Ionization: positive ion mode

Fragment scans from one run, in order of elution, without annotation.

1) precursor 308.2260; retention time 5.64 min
209.880  100 | 227.889  40 | 210.877  13 | 211.875  9 | 192.881  8 | 292.219  4 | 270.920  4 | 228.888  4 | 269.917  3 | 251.896  3

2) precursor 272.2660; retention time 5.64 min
230.254  100 | 212.245  57 | 231.251  18 | 87.048  10 | 196.133  6 | 213.255  5 | 255.186  5 | 254.258  5 | 85.106  5 | 232.256  5

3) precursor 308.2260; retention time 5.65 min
209.878  100 | 227.888  35 | 210.881  14 | 211.873  13 | 250.901  11 | 207.885  8 | 245.892  5 | 229.891  4 | 114.060  3 | 108.902  2

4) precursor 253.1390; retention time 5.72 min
206.090  100 | 168.074  68 | 169.082  62 | 192.067  30 | 195.099  24 | 181.080  23 | 205.078  23 | 169.126  21 | 115.061  20 | 140.056  15

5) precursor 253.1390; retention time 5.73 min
206.090  100 | 168.073  55 | 169.081  34 | 207.093  19 | 195.102  17 | 205.083  15 | 211.094  14 | 220.089  13 | 224.095  12 | 115.060  12

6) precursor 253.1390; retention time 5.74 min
168.076  100 | 206.088  99 | 169.079  58 | 116.059  41 | 195.095  38 | 205.082  35 | 219.090  28 | 167.070  17 | 211.097  16 | 122.948  14

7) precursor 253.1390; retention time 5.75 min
206.088  100 | 168.074  64 | 169.081  44 | 205.084  17 | 219.097  15 | 115.058  14 | 211.089  13 | 207.090  12 | 193.087  8 | 154.071  8

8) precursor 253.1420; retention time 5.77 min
206.086  100 | 168.071  78 | 205.083  32 | 170.081  31 | 207.090  30 | 169.083  21 | 115.055  15 | 211.092  14 | 167.066  14 | 196.097  11

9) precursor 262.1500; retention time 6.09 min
246.116  100 | 247.122  65 | 262.149  42 | 232.102  25 | 186.100  23 | 203.130  23 | 187.100  16 | 248.119  15 | 145.070  15 | 145.090  13

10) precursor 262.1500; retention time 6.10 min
246.118  100 | 247.127  24 | 145.072  23 | 248.130  20 | 232.098  15 | 187.099  15 | 204.140  11 | 133.917  10 | 203.136  10 | 93.073  9

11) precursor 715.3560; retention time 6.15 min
715.363  100 | 483.268  66 | 307.152  45 | 395.201  28 | 484.260  20 | 373.254  9 | 139.080  8 | 81.075  8 | 255.089  7 | 255.103  7

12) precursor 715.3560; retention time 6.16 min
483.264  100 | 715.363  39 | 255.087  25 | 167.075  23 | 395.217  19 | 627.315  11 | 325.130  11 | 197.072  10 | 262.195  10 | 485.269  10

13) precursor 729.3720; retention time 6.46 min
497.277  100 | 729.374  84 | 273.100  34 | 498.293  18 | 325.127  18 | 557.245  13 | 255.089  13 | 409.221  11 | 499.289  9 | 552.641  8

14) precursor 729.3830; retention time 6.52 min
497.279  100 | 729.373  64 | 325.129  32 | 498.288  20 | 255.083  20 | 273.105  9 | 499.286  8 | 409.223  8 | 411.234  5 | 347.217  4

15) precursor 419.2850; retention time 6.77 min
419.288  100 | 347.174  12 | 361.207  12 | 269.072  11 | 171.065  9 | 84.085  8 | 293.143  7 | 303.234  6 | 330.123  6 | 248.173  5

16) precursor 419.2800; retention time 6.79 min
419.283  100 | 128.065  11 | 279.850  8 | 184.971  8 | 376.114  8 | 286.220  5 | 375.316  5 | 68.026  5 | 107.087  4 | 319.224  4

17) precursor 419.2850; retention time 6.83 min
184.963  100 | 228.181  90 | 302.324  88 | 155.071  61 | 333.162  43

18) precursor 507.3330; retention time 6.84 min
507.338  100 | 243.126  7 | 421.225  6 | 142.065  6 | 425.817  4 | 381.191  3 | 112.053  3 | 408.298  3 | 422.221  3 | 196.175  2

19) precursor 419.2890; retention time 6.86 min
419.285  100 | 91.058  63 | 380.055  11 | 293.145  10 | 323.690  6 | 333.182  6 | 92.061  5 | 171.072  5 | 142.058  5 | 159.040  4

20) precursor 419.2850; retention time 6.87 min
91.058  100 | 419.286  47 | 184.937  12 | 184.956  11 | 142.062  7 | 92.061  5 | 256.024  5 | 301.264  5 | 333.248  5 | 380.061  4

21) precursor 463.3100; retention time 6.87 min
463.310  100 | 337.162  13 | 377.204  11 | 91.055  10 | 338.185  6 | 111.046  6 | 199.092  5 | 157.101  5 | 378.212  5 | 127.038  3

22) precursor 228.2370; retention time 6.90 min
228.238  100 | 72.048  23 | 116.107  16 | 100.076  15 | 102.096  10 | 100.937  6 | 195.066  5 | 100.047  4 | 130.130  4 | 112.116  4

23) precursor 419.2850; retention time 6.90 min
91.058  100 | 419.285  49 | 184.953  17 | 256.025  6 | 333.176  5 | 92.061  4 | 121.014  3 | 186.943  3 | 193.096  3 | 112.051  3

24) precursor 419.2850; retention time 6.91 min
91.057  100 | 419.283  54 | 184.951  15 | 333.169  5 | 92.062  5 | 121.014  5 | 293.140  4 | 256.026  4 | 155.077  4 | 186.952  3

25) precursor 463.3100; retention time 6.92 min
463.309  100 | 337.166  12 | 156.080  7 | 111.042  6 | 186.092  4 | 199.097  3 | 347.827  2 | 127.039  2 | 338.164  2 | 377.199  1

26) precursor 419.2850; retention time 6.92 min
91.058  100 | 419.284  76 | 184.954  10 | 256.017  7 | 293.138  6 | 121.011  5 | 83.014  4 | 179.094  3 | 333.173  3 | 181.102  3

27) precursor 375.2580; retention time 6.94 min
375.258  100 | 248.109  16 | 98.988  9 | 249.120  9 | 169.095  5 | 159.046  5 | 288.073  5 | 167.086  5 | 267.843  4 | 136.075  4

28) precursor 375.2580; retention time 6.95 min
375.259  100 | 250.124  28 | 249.114  16 | 171.080  5 | 213.124  5 | 111.048  5 | 121.033  5 | 125.007  5 | 127.042  5 | 303.128  5

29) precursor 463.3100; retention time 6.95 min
463.311  100 | 347.833  13 | 337.156  6 | 127.038  4 | 111.042  4 | 186.093  4 | 156.081  3 | 378.206  3 | 199.096  3 | 91.056  3

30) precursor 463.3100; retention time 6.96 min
463.311  100 | 377.188  15 | 347.828  9 | 142.085  6 | 215.098  5 | 199.103  5 | 348.816  5 | 105.071  4 | 337.151  4 | 125.060  4

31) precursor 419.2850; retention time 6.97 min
419.285  100 | 91.057  10 | 293.142  9 | 155.071  3 | 184.953  2 | 83.013  2 | 127.040  2 | 334.170  2 | 333.174  2 | 171.065  1

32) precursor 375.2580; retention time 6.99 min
375.257  100 | 157.064  18 | 249.113  8 | 362.820  5 | 199.121  4 | 127.040  4 | 278.181  3 | 147.047  2 | 336.863  2 | 231.268  2

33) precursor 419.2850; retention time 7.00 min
419.282  100 | 91.055  11 | 293.142  7 | 83.009  6 | 333.178  4 | 155.069  4 | 92.060  3 | 112.051  3 | 171.060  2 | 68.029  1

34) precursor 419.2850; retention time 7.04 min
419.284  100 | 91.057  12 | 121.011  9 | 187.116  5 | 248.172  5 | 171.061  5 | 83.012  4 | 230.152  4 | 77.041  3 | 256.021  3

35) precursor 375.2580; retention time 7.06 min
375.262  100 | 157.063  13 | 153.999  13 | 86.096  12 | 249.127  12 | 213.131  12 | 79.060  10 | 157.106  7 | 111.045  6 | 249.114  5

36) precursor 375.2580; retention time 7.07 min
375.258  100 | 165.979  14 | 213.041  8 | 122.044  7 | 249.847  7 | 360.259  7 | 172.122  6 | 120.045  6 | 125.009  6 | 234.844  6

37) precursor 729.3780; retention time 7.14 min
497.276  100 | 729.378  71 | 409.229  19 | 498.289  16 | 403.008  15 | 273.102  12 | 411.174  10 | 167.032  9 | 522.932  8 | 483.277  7

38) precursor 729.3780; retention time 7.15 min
497.276  100 | 729.370  53 | 409.224  46 | 667.596  23 | 155.146  17 | 273.100  16 | 139.081  15 | 263.053  14 | 642.348  14 | 498.279  11

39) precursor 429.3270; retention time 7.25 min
429.321  100 | 325.132  13 | 347.834  6 | 365.834  6 | 349.825  4 | 118.070  3 | 197.101  3 | 230.257  3 | 348.808  3 | 122.101  3

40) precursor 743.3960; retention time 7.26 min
743.395  100 | 497.282  50 | 498.285  38 | 269.101  30 | 497.256  19 | 287.113  17 | 325.136  14 | 499.287  9 | 569.291  7 | 167.041  6

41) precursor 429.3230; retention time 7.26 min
138.989  100 | 151.053  45 | 330.821  43 | 144.142  40 | 348.820  40 | 228.143  39 | 347.836  35 | 349.835  35 | 103.064  34 | 213.245  34

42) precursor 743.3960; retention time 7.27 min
497.281  100 | 743.395  90 | 498.289  20 | 287.114  17 | 325.141  12 | 167.032  12 | 401.000  12 | 515.286  9 | 237.076  9 | 409.232  9

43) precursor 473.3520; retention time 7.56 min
265.170  100 | 121.108  87 | 251.069  72 | 93.073  67 | 350.182  62 | 95.090  59

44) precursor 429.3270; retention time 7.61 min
429.326  100 | 168.070  8 | 98.062  7 | 300.064  7 | 311.299  4 | 183.121  4 | 334.822  3 | 154.085  3 | 96.093  3 | 120.988  3

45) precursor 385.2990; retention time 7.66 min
385.297  100 | 278.837  13 | 184.073  12 | 166.046  9 | 97.065  4 | 86.092  3 | 289.834  3 | 336.340  3 | 184.159  3

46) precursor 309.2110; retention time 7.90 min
209.878  100 | 227.888  25 | 228.886  21 | 210.884  14 | 250.909  11 | 146.085  10 | 147.064  9 | 251.914  7 | 200.108  5 | 263.923  5

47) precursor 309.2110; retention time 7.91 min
209.878  100 | 227.884  29 | 227.896  28 | 68.998  13 | 250.903  11 | 198.937  9 | 121.101  8 | 207.904  7 | 228.887  7 | 93.075  7

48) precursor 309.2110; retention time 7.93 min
209.879  100 | 227.886  29 | 228.165  14 | 210.880  9 | 192.881  8 | 228.896  8 | 250.908  8 | 92.031  5 | 124.089  5 | 195.125  5

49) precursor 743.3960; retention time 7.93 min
743.395  100 | 497.284  96 | 409.227  33 | 498.277  20 | 269.099  12 | 511.297  10 | 391.354  8 | 262.784  8 | 410.211  8 | 287.112  7

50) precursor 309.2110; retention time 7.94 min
209.881  100 | 227.890  29 | 135.043  24 | 192.865  10 | 266.102  10 | 245.885  9 | 125.061  7 | 255.143  6 | 161.105  5 | 211.047  5

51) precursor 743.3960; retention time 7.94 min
743.394  100 | 497.285  73 | 409.220  51 | 410.230  16 | 269.109  11 | 656.351  10 | 568.856  8 | 77.039  8 | 255.092  6 | 498.302  6

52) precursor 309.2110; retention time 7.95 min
209.879  100 | 227.892  62 | 210.879  28 | 175.096  11 | 211.869  9 | 96.081  7 | 111.130  7 | 194.880  7 | 228.881  7 | 69.074  6

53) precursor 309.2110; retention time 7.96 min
209.878  100 | 227.888  30 | 250.900  27 | 210.887  23 | 245.883  17 | 207.876  12 | 189.052  10 | 227.879  9 | 227.896  9 | 250.911  7

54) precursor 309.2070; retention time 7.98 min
209.879  100 | 251.147  29 | 229.883  18 | 227.887  18 | 210.880  9 | 192.875  9 | 132.064  8 | 119.087  6 | 161.105  6 | 109.108  5

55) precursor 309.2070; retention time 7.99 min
209.879  100 | 227.892  44 | 211.873  16 | 223.101  16 | 229.886  12 | 266.171  11 | 211.894  10 | 130.072  8 | 210.897  7 | 136.052  6

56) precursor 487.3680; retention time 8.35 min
487.370  100 | 149.032  2 | 143.092  2 | 336.865  2 | 147.128  2 | 272.262  2 | 125.001  1 | 209.089  1 | 313.773  1 | 193.171  1

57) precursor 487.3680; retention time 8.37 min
487.372  100 | 347.835  13 | 121.096  2 | 365.178  2 | 149.101  2 | 269.109  2 | 160.117  2 | 218.912  2 | 79.055  2 | 305.169  2

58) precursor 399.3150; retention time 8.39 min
399.311  100 | 381.214  18 | 264.275  11 | 125.005  11 | 86.100  9 | 95.087  8 | 95.071  7 | 270.948  6 | 297.302  6 | 283.200  5

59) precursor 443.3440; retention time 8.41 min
443.343  100 | 197.125  3 | 105.069  2 | 227.182  2 | 97.111  2 | 81.075  2 | 196.208  2 | 139.077  2 | 230.253  2 | 147.065  1

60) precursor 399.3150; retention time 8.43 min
399.321  100 | 67.056  11 | 135.118  11 | 184.791  7 | 95.095  6 | 164.933  5 | 81.075  5 | 296.295  5 | 217.119  5 | 251.886  5

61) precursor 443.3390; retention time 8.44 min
443.344  100 | 143.088  10 | 230.245  8 | 261.135  6 | 434.780  4 | 316.960  3 | 77.043  3 | 88.078  3 | 227.172  2 | 96.925  2

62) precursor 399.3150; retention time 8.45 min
399.317  100 | 184.081  13 | 125.002  12 | 382.079  10 | 86.099  10 | 296.304  9 | 119.062  6 | 162.099  5 | 156.088  5 | 369.140  5

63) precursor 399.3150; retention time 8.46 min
399.312  100 | 93.075  16 | 317.349  6 | 257.094  5 | 264.271  4 | 355.303  4 | 86.095  3 | 111.046  3 | 129.078  3 | 184.076  3

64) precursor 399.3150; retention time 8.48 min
399.317  100 | 125.008  11 | 86.099  8 | 98.983  7 | 278.153  6 | 375.960  5 | 203.147  4 | 203.089  4 | 383.198  4 | 341.001  4

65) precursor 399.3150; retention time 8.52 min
399.320  100 | 140.120  18 | 68.061  8 | 194.154  8 | 217.110  6 | 100.080  6 | 111.055  6 | 184.074  5 | 220.107  5 | 105.075  5

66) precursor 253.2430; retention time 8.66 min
98.062  100 | 229.949  12 | 182.199  12 | 200.915  10 | 143.093  7 | 105.077  6 | 198.138  5 | 201.920  5 | 193.084  5

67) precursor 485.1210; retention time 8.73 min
485.123  100 | 219.183  26 | 367.094  11 | 227.962  10 | 206.971  7 | 263.826  7 | 265.246  6 | 173.141  6 | 262.220  6 | 123.091  5

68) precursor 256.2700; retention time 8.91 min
88.078  100 | 102.095  46 | 74.064  29 | 256.269  27 | 95.084  18 | 83.090  11 | 79.059  11 | 84.080  10 | 116.104  10 | 98.068  9

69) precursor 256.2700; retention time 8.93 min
88.079  100 | 102.095  75 | 256.272  26 | 111.080  10 | 148.916  9 | 69.071  9 | 87.124  8 | 100.081  8 | 53.043  7 | 97.068  5

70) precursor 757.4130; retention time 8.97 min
525.311  100 | 184.079  99 | 437.260  46 | 127.040  25 | 669.378  25 | 525.349  14 | 461.241  14 | 139.082  13 | 255.092  12 | 97.034  10

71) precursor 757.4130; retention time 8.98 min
757.407  100 | 184.076  93 | 525.312  66 | 438.274  28 | 125.002  20 | 167.074  18 | 281.051  13 | 183.178  13 | 86.100  12 | 273.103  10

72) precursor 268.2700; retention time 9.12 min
86.099  100 | 268.273  85 | 87.099  19 | 109.101  9 | 95.089  8 | 209.936  7 | 82.066  7 | 118.069  7 | 192.980  5 | 98.103  5

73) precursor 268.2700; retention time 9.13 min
86.101  100 | 268.271  96 | 188.091  13 | 87.103  12 | 84.085  7 | 198.185  7 | 142.129  4 | 238.057  4 | 67.057  4 | 156.143  4

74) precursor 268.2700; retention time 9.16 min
86.100  100 | 268.270  94 | 140.110  6 | 142.127  5 | 156.144  4 | 84.084  4 | 112.081  4 | 158.147  3 | 69.076  3 | 87.104  3

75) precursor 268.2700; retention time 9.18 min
268.270  100 | 86.100  92 | 84.085  5 | 140.113  4 | 112.083  4 | 142.125  4 | 156.139  3 | 87.107  3 | 87.098  3 | 69.075  2

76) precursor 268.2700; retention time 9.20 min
268.268  100 | 86.099  84 | 142.122  7 | 87.102  3 | 95.088  3 | 112.080  3 | 156.140  2 | 110.070  2 | 129.061  2 | 84.083  2

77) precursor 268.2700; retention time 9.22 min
86.100  100 | 268.271  75 | 84.085  9 | 96.089  6 | 87.101  5 | 140.111  4 | 143.136  4 | 170.154  4 | 263.908  4 | 156.135  3

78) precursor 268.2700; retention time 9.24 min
268.268  100 | 86.097  88 | 84.080  17 | 156.969  11 | 85.091  10 | 157.032  9 | 146.970  8 | 170.160  6 | 181.092  6 | 156.133  5

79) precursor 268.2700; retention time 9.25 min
86.097  100 | 268.267  24 | 87.103  13 | 67.055  10 | 132.088  9 | 84.086  7 | 85.103  6 | 105.959  6 | 115.052  6 | 127.104  6

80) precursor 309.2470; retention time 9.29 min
161.099  100 | 135.048  62 | 105.073  28 | 209.882  24 | 146.076  23 | 91.057  19 | 162.102  17 | 107.051  16 | 118.082  15 | 93.075  14

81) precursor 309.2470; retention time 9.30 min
135.048  100 | 161.100  97 | 91.058  26 | 93.074  23 | 107.092  22 | 77.041  21 | 95.091  19 | 118.081  15 | 79.057  15 | 162.103  14

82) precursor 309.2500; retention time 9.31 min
161.100  100 | 135.046  64 | 146.075  30 | 77.039  16 | 209.877  15 | 118.080  14 | 79.056  13 | 107.051  13 | 91.057  12 | 165.132  12

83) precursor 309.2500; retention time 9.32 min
161.100  100 | 135.048  65 | 105.075  19 | 146.075  19 | 118.082  17 | 91.057  15 | 209.877  13 | 109.067  13 | 81.074  12 | 77.043  9

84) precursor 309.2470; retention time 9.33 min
161.101  100 | 135.047  72 | 105.069  20 | 109.069  12 | 91.060  11 | 93.076  9 | 209.881  9 | 146.077  9 | 118.075  7 | 133.108  7

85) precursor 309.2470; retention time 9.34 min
161.099  100 | 135.049  54 | 209.879  22 | 93.072  21 | 146.076  20 | 165.129  18 | 133.104  15 | 105.073  11 | 95.089  10 | 162.100  9

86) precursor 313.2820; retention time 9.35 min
248.990  100 | 207.039  35 | 191.009  30 | 265.020  29 | 192.991  21 | 251.967  18 | 131.106  17 | 267.024  15 | 192.011  14 | 250.979  10

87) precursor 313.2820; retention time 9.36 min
248.996  100 | 265.022  81 | 207.034  77 | 250.972  30 | 192.987  29 | 205.018  27 | 73.051  21 | 298.315  20 | 191.005  17 | 192.008  14

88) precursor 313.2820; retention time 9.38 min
248.993  100 | 191.005  33 | 207.034  29 | 265.025  21 | 81.073  17 | 192.979  16 | 178.967  15 | 95.088  13 | 249.993  11 | 209.017  11

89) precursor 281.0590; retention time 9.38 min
93.072  100 | 83.089  96 | 69.073  73 | 79.058  71 | 81.073  59 | 95.088  54 | 97.105  48 | 111.082  48 | 109.102  45 | 107.088  45

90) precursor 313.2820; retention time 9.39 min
248.993  100 | 207.039  63 | 265.030  56 | 205.022  48 | 250.973  35 | 95.086  33 | 71.054  31 | 88.076  23 | 225.049  22 | 191.004  18

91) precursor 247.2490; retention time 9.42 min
124.090  100 | 83.061  24 | 93.073  22 | 124.882  20 | 79.060  18 | 107.085  13 | 148.100  11 | 94.080  11 | 147.128  11 | 149.091  10

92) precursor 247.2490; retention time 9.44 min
124.091  100 | 93.075  21 | 79.060  20 | 91.059  19 | 109.101  12 | 81.074  12 | 125.092  11 | 105.073  9 | 148.087  9 | 191.009  7

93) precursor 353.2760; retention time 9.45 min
165.131  100 | 107.087  74 | 109.069  64 | 93.072  58 | 81.072  49 | 91.058  49 | 105.070  31 | 109.103  23 | 123.080  22 | 95.088  21

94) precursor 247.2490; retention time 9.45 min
124.090  100 | 77.041  19 | 133.113  12 | 107.065  11 | 125.093  11 | 202.080  7 | 157.928  6 | 191.000  5 | 79.061  4 | 148.092  4

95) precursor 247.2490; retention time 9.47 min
124.092  100 | 107.063  30 | 148.087  19 | 83.066  18 | 145.015  17 | 203.081  11 | 158.880  9 | 122.109  7 | 144.102  7 | 148.097  7

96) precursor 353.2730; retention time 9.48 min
95.087  100 | 165.130  58 | 109.065  39 | 81.072  33 | 85.043  28 | 133.105  27 | 83.088  27 | 105.074  27 | 91.060  25 | 93.073  23

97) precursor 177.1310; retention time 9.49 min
91.058  100 | 119.089  64 | 105.073  45 | 103.056  35 | 117.073  34 | 115.057  30 | 107.052  21 | 79.058  21 | 77.041  20 | 122.077  14

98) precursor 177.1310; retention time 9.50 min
91.058  100 | 119.089  69 | 105.073  47 | 77.043  27 | 122.077  24 | 107.053  23 | 117.074  22 | 103.056  18 | 115.058  17 | 133.106  16

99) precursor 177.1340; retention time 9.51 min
91.057  100 | 119.089  50 | 105.073  49 | 115.058  24 | 77.042  24 | 107.054  23 | 103.057  21 | 133.105  17 | 122.077  14 | 117.073  14

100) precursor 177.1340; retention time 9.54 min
91.058  100 | 105.071  69 | 119.091  68 | 115.059  25 | 77.041  24 | 122.075  24 | 137.099  20 | 129.072  20 | 107.051  19 | 117.074  18

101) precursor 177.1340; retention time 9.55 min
91.058  100 | 117.073  61 | 119.089  42 | 105.073  42 | 115.059  32 | 93.074  23 | 103.059  21 | 133.106  19 | 128.062  19 | 121.067  17

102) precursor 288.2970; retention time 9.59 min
176.076  100 | 204.090  67 | 88.080  55 | 270.289  43 | 70.066  41 | 288.297  36 | 203.078  27 | 150.073  23 | 167.097  20 | 133.128  16

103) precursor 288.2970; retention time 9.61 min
203.077  100 | 204.086  79 | 232.076  52 | 177.072  49 | 176.064  44 | 105.039  30 | 151.059  23 | 178.079  11 | 102.100  10 | 270.281  10

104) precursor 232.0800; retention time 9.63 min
176.066  100 | 203.076  58 | 151.059  53 | 204.083  27 | 177.076  23 | 154.035  15 | 77.042  14 | 201.058  13 | 150.054  11 | 177.060  10

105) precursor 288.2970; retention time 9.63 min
203.080  100 | 204.085  75 | 176.066  53 | 177.075  51 | 105.036  33 | 88.080  31 | 232.080  21 | 104.053  18 | 102.090  16 | 88.122  11

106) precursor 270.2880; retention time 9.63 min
176.069  100 | 270.288  75 | 232.078  70 | 203.079  69 | 177.073  55 | 144.047  24 | 151.060  21 | 116.112  17 | 102.096  15 | 202.070  12

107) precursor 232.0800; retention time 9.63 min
176.068  100 | 203.079  57 | 177.073  38 | 151.054  28 | 202.069  25 | 204.085  20 | 232.081  18 | 178.074  9 | 152.060  8 | 175.070  6

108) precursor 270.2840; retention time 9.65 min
270.286  100 | 176.064  44 | 232.078  21 | 204.089  20 | 116.114  18 | 151.061  15 | 202.068  13 | 102.097  13 | 138.965  13 | 88.070  12

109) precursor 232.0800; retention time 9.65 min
203.078  100 | 176.068  59 | 151.057  30 | 175.047  25 | 204.087  24 | 202.073  21 | 177.079  14 | 154.034  13 | 175.090  12 | 152.066  12

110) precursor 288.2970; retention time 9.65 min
177.074  100 | 176.067  73 | 88.080  57 | 204.087  50 | 203.075  42 | 232.077  20 | 106.087  19 | 105.038  18 | 104.047  18 | 102.094  15

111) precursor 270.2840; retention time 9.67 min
270.283  100 | 203.076  22 | 177.072  20 | 131.135  9 | 116.108  8 | 176.076  7 | 179.067  7 | 205.089  6 | 254.284  6 | 186.015  6

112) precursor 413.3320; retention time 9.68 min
413.330  100 | 364.848  25 | 113.078  23 | 116.052  21 | 172.120  19 | 109.107  14 | 75.031  8 | 85.047  7 | 264.271  7 | 116.064  7

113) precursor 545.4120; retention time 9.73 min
545.411  100 | 111.044  3 | 87.046  3 | 539.338  1 | 119.090  1 | 156.056  1 | 419.307  1 | 518.176  1 | 155.085  1 | 279.795  1

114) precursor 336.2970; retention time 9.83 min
95.088  100 | 165.130  72 | 107.090  62 | 79.056  57 | 81.073  55 | 97.067  51 | 72.050  45 | 105.073  41 | 119.088  40 | 91.057  23

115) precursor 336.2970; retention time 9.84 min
109.068  100 | 72.049  59 | 165.126  51 | 79.057  40 | 71.087  39 | 93.073  39 | 139.114  38 | 91.058  28 | 77.043  28 | 107.088  27

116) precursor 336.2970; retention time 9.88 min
95.091  100 | 81.073  54 | 79.057  43 | 91.058  35 | 105.073  34 | 97.105  33 | 111.118  32 | 109.105  29 | 93.073  27 | 107.091  26

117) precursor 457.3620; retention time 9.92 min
457.355  100 | 181.095  8 | 292.237  6 | 262.997  4 | 216.061  4 | 202.051  4 | 95.089  3 | 346.018  3 | 107.086  3 | 283.242  3

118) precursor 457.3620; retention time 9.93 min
410.219  100 | 255.183  21 | 186.018  15 | 215.130  13 | 118.052  11 | 94.076  11 | 282.975  11 | 107.080  10 | 186.060  10
